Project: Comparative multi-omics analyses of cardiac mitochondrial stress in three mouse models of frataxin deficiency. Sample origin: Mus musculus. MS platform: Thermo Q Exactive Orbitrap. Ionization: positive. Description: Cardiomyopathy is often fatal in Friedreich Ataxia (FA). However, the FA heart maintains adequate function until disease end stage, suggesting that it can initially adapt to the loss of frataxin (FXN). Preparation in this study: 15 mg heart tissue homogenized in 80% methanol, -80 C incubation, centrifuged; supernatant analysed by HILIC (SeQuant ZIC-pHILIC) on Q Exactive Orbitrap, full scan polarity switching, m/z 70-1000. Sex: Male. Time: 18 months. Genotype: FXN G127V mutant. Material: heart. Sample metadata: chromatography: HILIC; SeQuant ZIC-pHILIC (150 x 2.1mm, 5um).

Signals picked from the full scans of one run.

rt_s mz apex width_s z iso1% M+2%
731 315.059 4.7e4 12 - - -
731 230.042 3.3e4 19 - - -
731 212.028 3.3e4 8 - - -
733 428.021 6.7e4 10 - - -
733 375.044 6.3e4 14 - - -
733 519.128 5.0e4 13 - - -
733 113.035 2.9e4 42 - - -
733 122.995 2.6e4 8 - - -
734 325.043 2.5e5 13 1 11 -
734 195.017 9.7e4 14 - - -
734 194.033 6.2e4 14 - - -
734 136.048 5.7e4 14 - - -
734 564.098 5.4e4 9 - - -
734 536.080 4.8e4 12 - - -
734 184.090 4.3e4 41 - - -
734 227.125 4.1e4 21 - - -
734 617.076 3.8e4 9 - - -
734 184.097 3.5e4 54 - - -
734 316.066 3.0e4 9 - - -
734 257.153 2.7e4 22 - - -
734 345.250 2.6e4 9 - - -
734 183.113 2.4e4 23 - - -
735 445.061 2.9e5 12 1 8 -
735 634.115 1.8e5 8 1 16 -
735 559.107 5.7e4 13 - - -
735 325.154 5.6e4 16 - - -
735 290.020 5.5e4 12 - - -
735 325.102 5.2e4 10 - - -
735 342.070 3.4e4 10 - - -
735 322.074 3.3e4 12 - - -
735 315.159 3.0e4 18 - - -
736 216.015 2.9e5 13 - - -
736 337.172 2.8e5 17 1 13 -
736 213.040 1.6e5 13 - - -
736 212.035 1.1e5 14 - - -
736 468.126 1.1e5 10 - - -
736 656.097 7.1e4 9 - - -
736 291.017 5.0e4 12 - - -
736 332.043 4.6e4 12 - - -
736 212.030 4.6e4 9 - - -
